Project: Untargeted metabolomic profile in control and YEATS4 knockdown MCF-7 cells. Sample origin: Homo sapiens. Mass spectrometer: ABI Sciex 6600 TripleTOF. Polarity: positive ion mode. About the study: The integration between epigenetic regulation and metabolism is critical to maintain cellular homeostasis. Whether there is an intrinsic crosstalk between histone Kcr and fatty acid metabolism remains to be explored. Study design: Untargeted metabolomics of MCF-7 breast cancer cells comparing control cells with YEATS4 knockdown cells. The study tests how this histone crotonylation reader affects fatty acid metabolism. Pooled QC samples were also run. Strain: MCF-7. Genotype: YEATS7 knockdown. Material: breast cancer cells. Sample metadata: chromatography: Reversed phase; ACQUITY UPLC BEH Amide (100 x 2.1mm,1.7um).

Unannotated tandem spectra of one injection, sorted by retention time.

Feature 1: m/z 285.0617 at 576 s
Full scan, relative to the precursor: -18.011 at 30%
#peak_mz;INTENSITY
253.0836;1.00
242.9299;1.00
240.1517;1.00
239.0944;1.00
213.2191;1.00
211.1066;1.00
93.0637;0.50
90.0649;0.50
87.0825;0.50
71.0822;0.50
58.0491;0.50
49.9410;1.00
46.9877;0.50
43.0554;0.50

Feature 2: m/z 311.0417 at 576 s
#peak_mz;INTENSITY
250.9931;0.40
240.9429;0.40
223.9838;1.00
198.0822;0.40
128.0752;0.60
102.0209;0.20
100.0826;0.40
96.9318;0.20
84.0458;0.20
81.0365;0.20
78.9787;0.20
57.0714;0.40
46.0655;0.60
44.0515;0.20

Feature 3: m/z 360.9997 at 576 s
#peak_mz;INTENSITY
140.9030;1.00
136.0641;1.00
133.0628;1.00
129.0424;1.00
119.9598;1.00
115.0637;1.00
110.0763;1.00
100.0376;1.00
99.8536;1.00
85.0279;1.00
75.9166;1.00
73.0783;1.00
68.0244;1.00
50.0603;1.00

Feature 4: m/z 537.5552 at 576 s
#peak_mz;INTENSITY
505.1132;0.40
501.8116;0.40
485.2339;0.40
417.0566;0.40
416.0469;0.60
395.3114;0.40
299.3190;0.60
283.0491;0.40
282.2883;0.60
282.0546;0.60
281.0618;1.00
138.9629;0.20
127.1639;0.20
121.0165;0.20

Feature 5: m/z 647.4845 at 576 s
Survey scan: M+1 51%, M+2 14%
#peak_mz;INTENSITY
647.4866;1.00
611.7397;0.04
537.4205;0.07
419.0565;0.04
284.8726;0.04
186.0930;0.02
174.9091;0.04
169.9322;0.02
153.8701;0.02
153.0589;0.02
118.9767;0.02
117.9687;0.02
116.1183;0.02
104.0552;0.02

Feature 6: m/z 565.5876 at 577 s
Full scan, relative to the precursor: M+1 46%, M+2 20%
#peak_mz;INTENSITY
327.3482;0.91
310.3232;0.56
309.3436;0.56
299.3165;0.97
282.2883;1.00
281.3116;0.44
221.1199;0.34
155.0159;0.22
144.0820;0.22
143.1237;0.22
124.1033;0.22
123.1579;0.22
119.1071;0.22
108.8427;0.22

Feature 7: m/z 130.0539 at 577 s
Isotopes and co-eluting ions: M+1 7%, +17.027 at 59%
#peak_mz;INTENSITY
125.0617;0.05
112.0506;0.05
103.0555;0.08
85.0305;0.05
84.0832;1.00
82.0670;0.05
77.0350;0.05
70.0692;0.20
68.0511;0.05
57.0735;0.05
56.0525;0.13
44.0133;0.03
42.0361;0.05
41.0398;0.10

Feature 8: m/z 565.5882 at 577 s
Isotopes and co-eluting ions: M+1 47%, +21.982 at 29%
#peak_mz;INTENSITY
367.8279;0.50
327.3481;0.76
310.3306;1.00
309.3337;0.76
299.3141;0.76
299.0443;0.50
282.2835;0.76
281.3092;0.50
281.0594;0.50
214.0840;0.50
132.1727;0.50
114.8452;0.50
98.9862;0.50
91.9041;0.50

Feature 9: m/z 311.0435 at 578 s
#peak_mz;INTENSITY
250.9908;0.41
223.9796;1.00
181.0718;0.17
180.0709;0.22
149.1014;0.17
128.0720;0.22
127.0799;0.13
100.0784;0.17
83.0490;0.13
78.9862;0.13
69.0763;0.13
57.0714;0.45
46.0655;0.17
41.0389;0.13

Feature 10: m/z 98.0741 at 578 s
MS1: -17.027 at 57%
#peak_mz;INTENSITY
81.0465;0.58
58.0555;0.07
56.9674;0.13
54.0350;0.98
51.0354;0.03
48.0572;0.03
47.0773;0.03
45.0279;0.07
43.9741;0.03
43.0342;0.07
42.0352;1.00
41.9104;0.03
41.0280;0.03
40.0189;0.63

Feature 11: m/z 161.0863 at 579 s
#peak_mz;INTENSITY
144.9130;0.27
129.9170;0.27
120.0613;0.42
91.0612;0.14
88.9347;0.14
88.0147;0.14
84.0805;1.00
79.0311;0.27
77.0065;0.27
72.0821;0.27
66.0339;0.27
57.0459;0.27
52.0200;0.27
42.0342;0.27

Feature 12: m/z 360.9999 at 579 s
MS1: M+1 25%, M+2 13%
#peak_mz;INTENSITY
315.0794;0.66
296.1032;0.66
259.9279;0.66
228.0188;0.66
206.2543;0.66
188.0804;0.66
157.0820;0.34
156.9623;0.34
153.9763;0.34
152.9109;0.34
149.1064;0.34
138.9943;0.34
122.1507;1.00
42.0625;0.66

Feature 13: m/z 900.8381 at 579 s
#peak_mz;INTENSITY
603.5460;0.56
601.5383;1.00
578.3414;0.22
540.4377;0.22
483.7640;0.22
450.1540;0.22
369.9355;0.33
266.9603;0.22
176.8771;0.22
167.9009;0.22
76.9991;0.22
55.0699;0.22
53.9668;0.22
47.0329;0.22

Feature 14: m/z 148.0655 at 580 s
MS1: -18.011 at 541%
#peak_mz;INTENSITY
106.9070;0.27
102.0576;0.05
87.9092;0.05
85.0886;0.16
84.0469;1.00
67.0380;0.03
64.9318;0.03
62.9328;0.03
58.0704;0.03
57.0532;0.05
56.0503;0.47
43.0185;0.03
41.0397;0.05
40.9183;0.03

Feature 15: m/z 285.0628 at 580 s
#peak_mz;INTENSITY
268.0933;1.00
243.7778;1.00
168.8253;1.00
137.0673;1.00
122.0466;0.50
109.9051;0.50
102.9740;0.50
98.0055;0.50
82.0898;0.50
71.0109;0.50
57.9559;0.50
57.0479;0.50
54.0298;0.50
53.0314;0.50

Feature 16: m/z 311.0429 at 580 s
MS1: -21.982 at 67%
#peak_mz;INTENSITY
255.1442;0.50
251.9977;0.50
250.9948;0.75
223.9938;1.00
182.1624;0.50
144.0733;0.25
143.8743;0.25
136.0671;0.25
135.1163;0.25
128.0765;0.50
127.0828;0.25
121.8991;0.25
111.0484;0.25
46.0673;0.50

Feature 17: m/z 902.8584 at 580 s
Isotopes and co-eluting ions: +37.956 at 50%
#peak_mz;INTENSITY
902.8598;0.51
884.7805;0.25
603.5661;1.00
350.2819;0.25
278.0043;0.13
270.8316;0.13
265.2704;0.13
258.3169;0.13
254.9556;0.13
245.7809;0.13
245.2832;0.13
245.0038;0.13
212.8761;0.13
208.0726;0.13

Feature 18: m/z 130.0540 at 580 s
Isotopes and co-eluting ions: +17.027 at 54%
#peak_mz;INTENSITY
103.0595;0.17
84.0830;1.00
79.9482;0.12
76.9510;0.06
70.0679;0.23
63.0064;0.06
58.9455;0.06
57.0479;0.06
56.0524;0.33
51.9450;0.06
44.0151;0.12
43.0563;0.06
42.0351;0.06
41.0397;0.12

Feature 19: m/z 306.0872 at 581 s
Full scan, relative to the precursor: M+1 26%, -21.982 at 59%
#peak_mz;INTENSITY
288.0069;0.67
243.0630;0.67
223.9812;0.67
186.0275;1.00
184.0794;0.67
181.0620;0.67
177.0340;1.00
149.0445;0.67
94.9192;0.33
92.0198;0.33
89.0686;0.33
86.9211;0.33
76.0402;0.67
61.0518;0.33

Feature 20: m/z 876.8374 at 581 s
#peak_mz;INTENSITY
876.8432;1.00
822.7593;0.67
810.2942;0.67
661.2070;0.67
658.2254;0.67
603.5592;0.67
577.5571;0.67
552.8707;0.67
543.6142;0.67
483.8099;0.67
468.8089;0.67
400.9554;0.33
398.3818;0.33
266.1684;0.67

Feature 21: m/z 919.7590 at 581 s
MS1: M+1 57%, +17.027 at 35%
#peak_mz;INTENSITY
919.7533;1.00
883.8484;0.27
648.6372;0.18
453.3825;0.09
451.5351;0.09
450.1833;0.09
447.9289;0.09
443.1677;0.18
437.1999;0.09
434.2458;0.09
411.7516;0.18
369.1328;0.18
178.0677;0.18
89.0434;0.18

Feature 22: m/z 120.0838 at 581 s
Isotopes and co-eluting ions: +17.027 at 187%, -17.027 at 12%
#peak_mz;INTENSITY
110.9257;0.08
103.0554;0.08
102.0947;0.16
92.0550;0.08
91.0546;0.08
77.0399;0.16
74.0679;0.16
65.0396;0.16
58.0662;0.20
57.0353;0.23
56.0504;1.00
51.0244;0.04
46.0321;0.04
43.0379;0.04

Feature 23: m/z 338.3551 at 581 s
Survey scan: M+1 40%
#peak_mz;INTENSITY
183.0875;1.00
155.0893;1.00
154.0880;0.67
149.1391;1.00
109.0993;0.67
101.0635;1.00
100.0840;0.67
95.0879;0.67
88.0780;0.67
83.0887;0.67
78.9862;0.67
71.0881;0.67
69.8857;0.67
43.0185;0.67

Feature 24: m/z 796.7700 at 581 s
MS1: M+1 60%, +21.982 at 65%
#peak_mz;INTENSITY
769.9611;0.67
753.2684;0.67
629.4012;0.67
551.5306;1.00
523.4988;0.67
495.4471;0.67
402.9452;0.33
399.8508;0.33
390.0616;0.33
386.4533;0.33
383.9736;0.33
380.7474;0.33
216.8440;0.67
46.0645;0.67

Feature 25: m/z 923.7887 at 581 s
#peak_mz;INTENSITY
887.8109;1.00
830.0042;1.00
829.3564;1.00
780.9660;1.00
752.4741;1.00
717.6432;1.00
636.1747;1.00
620.9047;1.00
228.1017;0.50
226.2102;0.50
223.0549;0.50
221.0696;0.50
217.1462;0.50
214.0550;0.50

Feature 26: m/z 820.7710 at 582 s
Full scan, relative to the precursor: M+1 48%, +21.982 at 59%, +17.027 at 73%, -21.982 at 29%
#peak_mz;INTENSITY
575.5298;0.24
549.5060;1.00
547.4883;0.24
535.4963;0.24
523.4956;0.47
521.4654;0.36
461.9518;0.24
390.2115;0.24
387.3960;0.24
347.8510;0.24
311.2694;0.24
277.0518;0.24
266.8065;0.24
150.8137;0.24

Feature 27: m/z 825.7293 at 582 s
#peak_mz;INTENSITY
552.5344;1.00
551.5273;1.00
433.7575;0.67
381.6886;0.67
370.3467;0.67
368.2995;0.67
316.2356;0.67
288.2650;0.67
277.8102;0.67
268.8512;0.67
267.7486;0.67
237.1771;0.67
99.0728;0.67
80.0615;0.67

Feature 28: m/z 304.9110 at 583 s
#peak_mz;INTENSITY
288.1097;0.50
270.1015;0.50
243.1334;0.50
226.1023;0.50
214.1043;0.50
199.0959;1.00
166.0685;0.50
156.0814;0.50
150.0586;0.50
128.0830;0.26
121.0551;0.26
120.0629;0.26
112.0906;0.50
95.0631;0.50

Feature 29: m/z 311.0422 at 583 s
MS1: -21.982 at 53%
#peak_mz;INTENSITY
255.1534;0.16
251.9912;0.16
250.9928;0.50
223.9835;1.00
216.9391;0.16
196.9699;0.16
189.1014;0.16
180.0745;0.25
128.0798;0.25
101.0592;0.16
100.0797;0.16
78.9874;0.16
57.0682;0.41
46.0674;0.16

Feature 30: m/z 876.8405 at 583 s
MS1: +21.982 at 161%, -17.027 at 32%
#peak_mz;INTENSITY
876.8356;1.00
868.0519;0.27
859.8276;0.27
822.8043;0.27
704.5936;0.27
605.5639;0.42
603.5667;0.42
579.5486;0.42
577.5305;0.81
575.5227;0.27
549.5156;0.27
423.4375;0.14
306.3325;0.27
201.7979;0.27

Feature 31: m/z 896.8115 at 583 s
#peak_mz;INTENSITY
896.8068;1.00
743.1157;0.40
705.7057;0.40
676.5127;0.40
601.5623;0.40
599.5441;0.80
597.5121;0.40
578.7200;0.40
491.2577;0.40
369.0683;0.40
331.1141;0.40
326.7022;0.40
276.2428;0.40
117.0940;0.40

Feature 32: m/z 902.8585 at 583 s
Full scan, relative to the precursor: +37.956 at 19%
#peak_mz;INTENSITY
902.8521;0.71
806.7783;0.15
795.8025;0.15
605.5847;0.22
604.5580;0.15
603.5632;1.00
601.5485;0.29
599.5166;0.15
443.8607;0.15
338.1969;0.15
326.0497;0.15
318.3232;0.15
295.1560;0.15
46.0664;0.15

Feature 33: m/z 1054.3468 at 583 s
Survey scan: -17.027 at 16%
#peak_mz;INTENSITY
1054.3610;1.00
922.7656;0.44
902.9028;0.29
776.1658;0.29
577.1354;0.29
480.3420;0.15
476.1929;0.15
473.1280;0.15
429.1013;0.58
375.9742;0.29
355.0803;0.44
312.0234;0.29
295.1270;0.29
126.0111;0.29

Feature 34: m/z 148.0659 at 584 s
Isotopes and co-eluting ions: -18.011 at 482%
#peak_mz;INTENSITY
135.9128;0.10
132.0882;0.10
106.9111;0.31
102.0631;0.21
85.0534;0.21
84.0506;1.00
64.9283;0.10
56.0523;0.21
51.0312;0.09
50.0402;0.09
45.9814;0.09
43.9749;0.09
42.0678;0.09
41.0423;0.10

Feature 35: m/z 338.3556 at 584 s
#peak_mz;INTENSITY
111.1208;0.33
109.0960;0.33
107.0419;0.33
101.0603;0.67
97.0656;0.33
93.0688;0.33
88.0777;0.33
84.0468;0.33
83.0897;0.67
81.0767;0.33
69.0702;1.00
57.0744;0.33
46.0653;0.33
43.0147;0.67

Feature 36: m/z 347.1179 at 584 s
#peak_mz;INTENSITY
311.2088;0.67
158.0712;0.33
156.0563;0.33
154.0945;0.33
144.0123;0.33
134.0677;0.33
129.0244;0.33
127.8299;0.33
121.1104;0.33
117.8888;0.33
115.0346;0.67
113.0490;0.33
108.1440;0.33
98.9858;1.00

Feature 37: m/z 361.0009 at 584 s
#peak_mz;INTENSITY
278.0014;1.00
144.9786;0.50
143.8268;0.50
134.0628;0.50
132.9310;0.50
122.8690;0.50
118.0461;0.50
117.8721;1.00
116.9173;0.50
111.9148;0.50
108.9860;0.50
107.9088;0.50
80.0662;0.50
66.0988;0.50

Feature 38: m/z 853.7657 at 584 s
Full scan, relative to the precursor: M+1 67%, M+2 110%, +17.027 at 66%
#peak_mz;INTENSITY
853.7534;1.00
851.0412;0.40
845.5726;0.40
823.0801;0.40
817.7706;0.40
185.0871;0.20
177.8892;0.20
168.8304;0.20
153.1730;0.20
145.0750;0.40
144.0612;0.20
143.8234;0.20
141.9939;0.20
130.0208;0.20

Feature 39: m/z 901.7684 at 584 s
#peak_mz;INTENSITY
901.7562;1.00
853.7493;0.23
737.7789;0.23
667.1782;0.23
604.5666;0.35
602.5433;0.58
601.5468;0.23
587.1298;0.23
230.8387;0.23
176.7925;0.12
173.1083;0.12
161.0982;0.12
158.8939;0.12
151.0325;0.12

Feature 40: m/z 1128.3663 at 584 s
#peak_mz;INTENSITY
1128.3573;1.00
1074.6567;0.36
887.6906;0.36
790.1015;0.36
575.0289;0.36
429.1088;0.36
355.0767;0.36
247.0754;0.18
241.9027;0.18
231.9974;0.18
228.0224;0.18
218.2341;0.18
217.8937;0.18
215.0115;0.18

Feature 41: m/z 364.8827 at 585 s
#peak_mz;INTENSITY
203.0571;1.00
163.0860;0.67
143.8639;0.67
142.0374;0.33
136.0422;0.33
125.9303;0.33
123.1621;0.33
122.0060;0.33
115.0692;0.33
112.1483;0.33
107.0870;0.33
104.0261;0.33
98.9872;0.67
78.9884;0.67

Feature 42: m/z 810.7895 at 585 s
#peak_mz;INTENSITY
768.6643;0.50
565.5312;0.50
552.5127;0.50
551.5287;0.50
537.5127;1.00
523.4842;0.50
465.3394;0.50
399.0629;0.50
384.0081;0.50
294.1154;0.50
238.8957;0.50
210.1879;0.25
209.9495;0.25
206.7546;0.25

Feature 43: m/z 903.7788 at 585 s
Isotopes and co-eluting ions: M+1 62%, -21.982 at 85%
#peak_mz;INTENSITY
903.7830;1.00
867.8839;0.12
827.1817;0.08
757.4489;0.08
604.5562;0.20
603.5649;0.15
438.2575;0.04
435.7662;0.04
434.9539;0.04
434.0634;0.08
433.3434;0.04
392.7238;0.08
85.1105;0.08
76.9064;0.08

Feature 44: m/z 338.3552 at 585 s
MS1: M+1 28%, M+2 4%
#peak_mz;INTENSITY
149.1337;0.15
128.1099;0.20
114.0916;0.15
111.1195;0.20
109.1050;0.15
107.0901;0.15
97.1032;0.66
95.0877;0.15
83.0872;1.00
81.0743;0.20
71.0867;0.20
69.0727;0.56
57.0702;0.47
41.0397;0.15

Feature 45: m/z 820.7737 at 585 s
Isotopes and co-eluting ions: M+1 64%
#peak_mz;INTENSITY
820.7770;0.33
799.4612;0.33
724.8737;0.33
549.5117;1.00
547.4941;0.33
521.4838;0.33
294.9577;0.33
247.2482;0.16
245.8646;0.16
244.0939;0.16
237.1009;0.16
213.9252;0.16
86.0636;0.33
50.0492;0.33

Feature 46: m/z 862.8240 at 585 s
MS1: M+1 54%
#peak_mz;INTENSITY
862.8293;1.00
591.5422;0.67
589.5375;1.00
563.5255;1.00
522.3925;0.67
480.0859;0.67
445.6800;0.67
283.8861;0.33
283.3394;0.33
282.2994;0.33
279.8397;0.33
273.8489;0.67
271.0721;0.33
51.0213;0.67

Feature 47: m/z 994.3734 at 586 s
#peak_mz;INTENSITY
994.3720;1.00
976.6497;0.50
962.5674;0.50
960.4277;0.50
939.7909;0.50
583.6048;0.50
446.3181;0.25
443.1647;0.75
435.1365;0.25
433.5197;0.25
432.2127;0.25
369.1354;0.75
295.1171;0.75
221.0901;0.50

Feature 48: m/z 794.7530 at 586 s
#peak_mz;INTENSITY
794.7593;0.50
787.5531;0.50
758.8937;0.50
758.7814;0.50
651.6974;0.50
563.5188;0.76
549.5150;0.76
523.4916;1.00
521.4902;0.50
495.4682;0.50
460.0832;0.50
259.9412;0.26
224.1495;0.50
223.7541;0.50

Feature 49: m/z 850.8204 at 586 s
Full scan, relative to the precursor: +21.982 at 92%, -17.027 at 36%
#peak_mz;INTENSITY
832.3812;0.21
814.7286;0.21
778.8375;0.21
579.5547;0.32
577.5333;1.00
563.5522;0.21
551.5463;0.32
549.5248;0.21
519.6305;0.21
400.2408;0.21
294.9626;0.21
240.2208;0.11
237.0555;0.11
231.9229;0.11

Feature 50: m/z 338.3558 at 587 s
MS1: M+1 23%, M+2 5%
#peak_mz;INTENSITY
135.1211;0.42
128.1131;0.35
125.1353;0.24
109.1035;0.30
107.0872;0.24
97.1018;0.47
95.0877;0.24
83.0872;1.00
81.0730;0.24
71.0867;0.46
69.0703;0.51
67.0564;0.24
57.0723;0.30
55.0541;0.24

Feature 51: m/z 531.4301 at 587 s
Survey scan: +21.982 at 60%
#peak_mz;INTENSITY
345.2211;0.80
166.9406;0.16
151.8230;0.16
149.1440;0.16
147.0233;0.16
139.9850;0.16
132.0981;0.32
111.1180;0.32
105.0032;1.00
99.1174;0.32
85.1002;0.48
73.1021;0.32
71.0903;0.32
57.0734;0.32

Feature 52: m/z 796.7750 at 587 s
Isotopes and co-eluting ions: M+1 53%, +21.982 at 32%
#peak_mz;INTENSITY
578.2662;0.50
551.5197;1.00
537.5135;0.75
523.5107;1.00
509.4769;0.50
504.4709;0.50
495.4430;0.50
234.7889;0.50
195.7860;0.25
194.8531;0.25
181.9670;0.25
177.8445;0.25
169.0444;0.25
112.1515;0.50

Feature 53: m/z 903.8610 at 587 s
#peak_mz;INTENSITY
886.8505;0.26
768.6616;0.26
606.5699;0.26
604.5537;1.00
603.5659;0.64
602.5408;0.26
601.4581;0.26
490.8148;0.26
480.4091;0.26
451.7917;0.26
448.6636;0.13
447.9435;0.13
263.2461;0.26
75.0580;0.26

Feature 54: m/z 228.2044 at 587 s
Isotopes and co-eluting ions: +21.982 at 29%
#peak_mz;INTENSITY
95.0863;1.00
84.0392;0.50
83.0847;1.00
79.0547;0.50
67.0553;0.50
60.0468;0.50
58.0640;0.50
57.0702;0.50
55.0583;0.50
51.9369;0.50
44.9835;0.50
43.9358;1.00
43.0544;1.00
40.9632;0.50

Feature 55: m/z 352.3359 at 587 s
#peak_mz;INTENSITY
334.1715;1.00
186.0312;1.00
123.9230;0.50
113.0701;0.50
109.0991;0.50
101.0930;0.50
99.0531;0.50
97.1004;0.50
95.0849;0.50
89.0659;0.50
88.9426;0.50
74.0811;0.50
46.0635;0.50
41.9559;0.50

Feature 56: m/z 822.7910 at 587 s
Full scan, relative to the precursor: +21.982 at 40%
#peak_mz;INTENSITY
822.7871;0.75
726.9181;0.50
630.8853;0.50
577.5365;0.50
551.5295;1.00
549.5082;0.75
523.4753;0.75
301.7936;0.25
229.2595;0.25
227.7830;0.25
213.2596;0.25
192.9529;0.25
185.2136;0.25
174.1178;0.25

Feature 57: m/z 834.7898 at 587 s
#peak_mz;INTENSITY
798.8094;0.67
790.0040;0.67
736.7726;0.67
563.5553;1.00
561.5087;0.67
549.4984;0.67
537.5135;1.00
535.4986;0.67
358.0813;1.00
355.0984;0.67
200.1063;0.33
159.9020;0.67
99.8913;0.67
91.1013;0.67

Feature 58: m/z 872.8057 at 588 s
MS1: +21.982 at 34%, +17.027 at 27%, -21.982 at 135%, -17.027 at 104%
#peak_mz;INTENSITY
872.8149;1.00
864.4191;0.27
855.8050;0.41
836.7413;0.27
818.7327;0.27
800.2758;0.27
743.2105;0.27
698.3357;0.27
607.5429;0.27
601.5374;0.27
599.5399;0.27
575.5220;0.68
573.5211;0.27
449.2413;0.27

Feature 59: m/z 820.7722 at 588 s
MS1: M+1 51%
#peak_mz;INTENSITY
758.9288;0.50
711.8525;0.50
643.9034;0.50
612.9348;0.50
575.5223;0.50
549.5053;1.00
547.5107;0.76
523.5014;0.76
521.4680;1.00
504.5786;0.50
278.9541;0.50
227.1600;0.26
207.7991;0.50
75.9128;0.50

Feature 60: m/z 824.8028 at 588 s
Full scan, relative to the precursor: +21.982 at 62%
#peak_mz;INTENSITY
824.8085;0.33
699.8076;0.17
579.5482;0.25
565.5559;0.17
553.5450;0.17
551.5332;1.00
537.5172;0.17
523.4949;0.25
412.8446;0.17
411.4210;0.17
296.9306;0.17
120.8865;0.17
115.1554;0.17
44.9722;0.17
